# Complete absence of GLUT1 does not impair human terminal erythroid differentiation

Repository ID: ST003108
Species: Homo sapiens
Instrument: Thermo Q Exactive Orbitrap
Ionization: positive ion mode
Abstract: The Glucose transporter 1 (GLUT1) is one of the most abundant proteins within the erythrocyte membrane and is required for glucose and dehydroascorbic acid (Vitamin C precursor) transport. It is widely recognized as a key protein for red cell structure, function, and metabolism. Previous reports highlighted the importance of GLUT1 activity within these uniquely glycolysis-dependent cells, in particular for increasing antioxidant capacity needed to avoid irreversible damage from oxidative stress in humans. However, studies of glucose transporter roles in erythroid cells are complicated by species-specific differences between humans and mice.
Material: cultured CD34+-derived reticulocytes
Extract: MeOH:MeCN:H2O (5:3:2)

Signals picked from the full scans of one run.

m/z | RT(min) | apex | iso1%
363.3100 | 2.52 | 1.1e5 | 21
151.0964 | 2.52 | 9.2e4 | -
480.3444 | 2.52 | 6.2e4 | 27
408.3679 | 2.52 | 3.3e4 | -
544.3393 | 2.52 | 1.4e4 | -
664.4565 | 2.52 | 1.2e4 | -
615.3430 | 2.52 | 1.1e4 | -
87.0811 | 2.52 | 1.1e4 | -
558.4021 | 2.52 | 1.0e4 | -
682.3269 | 2.52 | 8.9e3 | -
341.2659 | 2.53 | 1.2e5 | 20
336.3104 | 2.53 | 9.7e4 | 21
711.4070 | 2.53 | 1.8e4 | -
280.2631 | 2.53 | 1.6e4 | -
822.5400 | 2.53 | 7.2e3 | -
605.3140 | 2.53 | 7.2e3 | -
376.3182 | 2.54 | 3.7e4 | -
364.3416 | 2.54 | 2.8e4 | -
514.3765 | 2.54 | 1.9e4 | 40
508.3029 | 2.54 | 1.5e4 | -
536.3891 | 2.54 | 1.4e4 | -
790.6216 | 2.54 | 6.7e3 | -
336.3256 | 2.54 | 5.9e4 | 26
312.3256 | 2.54 | 1.2e4 | -
311.2941 | 2.55 | 1.5e4 | -
492.3628 | 2.55 | 1.4e4 | 50
200.2007 | 2.55 | 7.7e3 | -
311.1260 | 2.56 | 3.6e4 | -
552.3291 | 2.56 | 1.8e4 | -
224.1279 | 2.56 | 1.3e4 | -
119.0898 | 2.56 | 9.0e3 | -
781.0510 | 2.56 | 8.3e3 | -
795.0668 | 2.56 | 6.9e3 | -
319.2839 | 2.57 | 8.8e4 | 22
614.3397 | 2.57 | 3.2e4 | -
104.1074 | 2.57 | 2.7e4 | -
383.3303 | 2.57 | 1.6e4 | -
470.3502 | 2.57 | 1.4e4 | 70
448.3371 | 2.57 | 1.2e4 | -
310.1617 | 2.57 | 7.8e3 | -
454.2923 | 2.58 | 6.5e4 | 23
131.1180 | 2.58 | 4.4e4 | -
352.3206 | 2.58 | 3.9e4 | -
374.3026 | 2.58 | 3.4e4 | -
604.3109 | 2.58 | 2.7e4 | -
502.3260 | 2.58 | 1.6e4 | -
344.0585 | 2.58 | 1.1e4 | -
152.0818 | 2.58 | 1.0e4 | -
606.3090 | 2.58 | 1.0e4 | -
606.2851 | 2.58 | 7.7e3 | -
153.0770 | 2.58 | 7.7e3 | -
839.6334 | 2.58 | 6.6e3 | -
650.4380 | 2.58 | 6.4e3 | -
824.5494 | 2.58 | 6.3e3 | -
749.6220 | 2.58 | 6.0e3 | -
275.2578 | 2.59 | 1.2e5 | 17
228.2321 | 2.59 | 3.8e4 | -
746.5672 | 2.59 | 2.4e4 | 47
702.5362 | 2.59 | 2.4e4 | 43
292.2842 | 2.59 | 1.9e4 | -
745.5919 | 2.59 | 1.0e4 | -
527.3794 | 2.59 | 9.0e3 | -
436.3414 | 2.59 | 7.8e3 | -
185.1146 | 2.59 | 6.7e3 | -
824.6454 | 2.59 | 6.2e3 | -
170.1539 | 2.59 | 6.2e3 | -
793.5911 | 2.59 | 6.0e3 | -
171.0994 | 2.59 | 5.6e3 | -
73.0656 | 2.60 | 7.2e4 | -
563.2649 | 2.60 | 3.0e4 | 44
289.2733 | 2.60 | 2.3e4 | -
320.3156 | 2.60 | 1.4e4 | -
646.2776 | 2.60 | 1.3e4 | -
306.2998 | 2.60 | 1.2e4 | -
799.5430 | 2.60 | 9.2e3 | -
371.3154 | 2.60 | 8.3e3 | -
442.3006 | 2.60 | 8.0e3 | -
165.9909 | 2.60 | 7.8e3 | -
213.1462 | 2.60 | 7.1e3 | -
448.8390 | 2.60 | 6.4e3 | -
87.0047 | 2.60 | 5.9e3 | -
282.1360 | 2.61 | 5.2e4 | 37
658.5092 | 2.61 | 4.9e4 | 31
796.5246 | 2.61 | 2.2e4 | -
807.6313 | 2.61 | 1.0e4 | -
148.9353 | 2.61 | 9.8e3 | -
464.3731 | 2.61 | 8.7e3 | -
502.2908 | 2.61 | 8.6e3 | -
176.1433 | 2.61 | 6.7e3 | -
115.5740 | 2.61 | 6.4e3 | -
493.3307 | 2.61 | 4.8e4 | -
453.3181 | 2.61 | 3.1e4 | -
480.3081 | 2.61 | 2.4e4 | -
538.3884 | 2.61 | 1.6e4 | -
619.4383 | 2.61 | 9.5e3 | -
739.5091 | 2.61 | 7.9e3 | -
864.5247 | 2.61 | 5.4e3 | -
614.4830 | 2.62 | 6.3e4 | 38
572.3343 | 2.62 | 1.1e4 | -
570.4569 | 2.63 | 1.1e5 | 32
390.3129 | 2.63 | 2.2e4 | -
412.2947 | 2.63 | 1.5e4 | -
575.4123 | 2.63 | 1.5e4 | -
753.5584 | 2.63 | 7.7e3 | -
420.3185 | 2.63 | 6.5e3 | -
326.3049 | 2.64 | 2.7e4 | -
367.3357 | 2.64 | 8.0e3 | -
148.0967 | 2.65 | 8.0e3 | -
297.2784 | 2.65 | 7.8e3 | -
184.1444 | 2.65 | 5.7e3 | -
526.4308 | 2.66 | 1.8e5 | 30
195.1226 | 2.66 | 6.3e4 | -
487.3599 | 2.66 | 6.2e4 | 28
531.3863 | 2.66 | 2.4e4 | -
421.3514 | 2.66 | 2.1e4 | -
466.4098 | 2.66 | 1.7e4 | -
229.1365 | 2.66 | 5.8e3 | -
443.3337 | 2.67 | 1.9e5 | 24
399.3076 | 2.67 | 1.8e5 | 20
377.3256 | 2.67 | 1.2e5 | 24
422.3834 | 2.67 | 3.9e4 | -
425.2867 | 2.67 | 3.1e4 | -
239.1486 | 2.67 | 1.9e4 | -
237.1119 | 2.67 | 1.3e4 | -
452.3578 | 2.67 | 1.2e4 | -
510.4355 | 2.67 | 1.0e4 | -
465.3778 | 2.67 | 6.4e3 | -
172.1524 | 2.67 | 5.8e3 | -
151.0964 | 2.67 | 1.5e5 | 7
334.3310 | 2.67 | 1.6e4 | -
544.3391 | 2.67 | 1.3e4 | -
89.0603 | 2.67 | 9.1e3 | -
311.2552 | 2.68 | 8.3e4 | 20
107.0706 | 2.68 | 3.0e4 | -
308.0252 | 2.68 | 2.2e4 | -
73.0471 | 2.68 | 1.8e4 | -
298.0818 | 2.68 | 1.7e4 | -
408.3315 | 2.68 | 1.4e4 | -
117.1025 | 2.68 | 7.2e3 | -
214.1128 | 2.68 | 7.1e3 | -
242.2476 | 2.68 | 7.0e3 | -
575.1044 | 2.69 | 2.3e5 | 48
355.2813 | 2.69 | 2.1e5 | 23
350.3260 | 2.69 | 1.9e5 | 24
519.1383 | 2.69 | 1.5e5 | 42
223.9882 | 2.69 | 1.1e5 | -
297.0820 | 2.69 | 9.8e4 | -
333.2994 | 2.69 | 9.4e4 | 23
248.0586 | 2.69 | 6.7e4 | -
281.0516 | 2.69 | 6.1e4 | -
224.0626 | 2.69 | 5.7e4 | -
445.1194 | 2.69 | 4.9e4 | 39
378.3572 | 2.69 | 4.4e4 | 24
149.0448 | 2.69 | 3.7e4 | -
315.0925 | 2.69 | 3.7e4 | -
116.1437 | 2.69 | 2.6e4 | -
375.0938 | 2.69 | 2.5e4 | -
207.0328 | 2.69 | 1.8e4 | -
520.3390 | 2.69 | 1.5e4 | -
532.3395 | 2.69 | 1.5e4 | -
148.0868 | 2.69 | 1.5e4 | -
396.3586 | 2.69 | 1.3e4 | -
224.9879 | 2.69 | 1.3e4 | -
427.3889 | 2.69 | 1.2e4 | -
206.1399 | 2.69 | 1.1e4 | -
299.0613 | 2.69 | 1.1e4 | -
382.2713 | 2.69 | 1.1e4 | -
841.5293 | 2.69 | 1.0e4 | -
315.1672 | 2.69 | 9.5e3 | -
406.7473 | 2.69 | 9.5e3 | -
130.0863 | 2.69 | 8.7e3 | -
774.5394 | 2.69 | 7.8e3 | -
221.9937 | 2.69 | 7.7e3 | -
814.6263 | 2.69 | 7.6e3 | -
796.0741 | 2.69 | 7.5e3 | -
165.9829 | 2.69 | 7.3e3 | -
190.9667 | 2.69 | 7.2e3 | -
301.1407 | 2.69 | 7.2e3 | -
738.5058 | 2.70 | 2.0e4 | -
580.3596 | 2.70 | 8.6e3 | -
835.6627 | 2.70 | 8.5e3 | -
137.9641 | 2.70 | 8.4e3 | -
364.3052 | 2.71 | 1.8e4 | -
560.3342 | 2.71 | 1.0e4 | -
340.3570 | 2.71 | 7.9e4 | 21
735.4433 | 2.71 | 1.8e4 | -
76.0401 | 2.71 | 1.2e4 | -
882.4899 | 2.71 | 9.6e3 | -
241.1408 | 2.71 | 8.2e3 | -
191.1277 | 2.71 | 7.6e3 | -
383.3304 | 2.71 | 6.9e3 | -
111.0920 | 2.72 | 6.9e4 | -
98.0718 | 2.72 | 4.9e4 | -
136.0869 | 2.72 | 3.1e4 | -
128.1183 | 2.72 | 3.1e4 | -
95.0609 | 2.72 | 3.0e4 | -
153.1134 | 2.72 | 2.8e4 | -
343.1310 | 2.72 | 2.7e4 | -
155.1290 | 2.72 | 2.1e4 | -
120.0558 | 2.72 | 2.0e4 | -
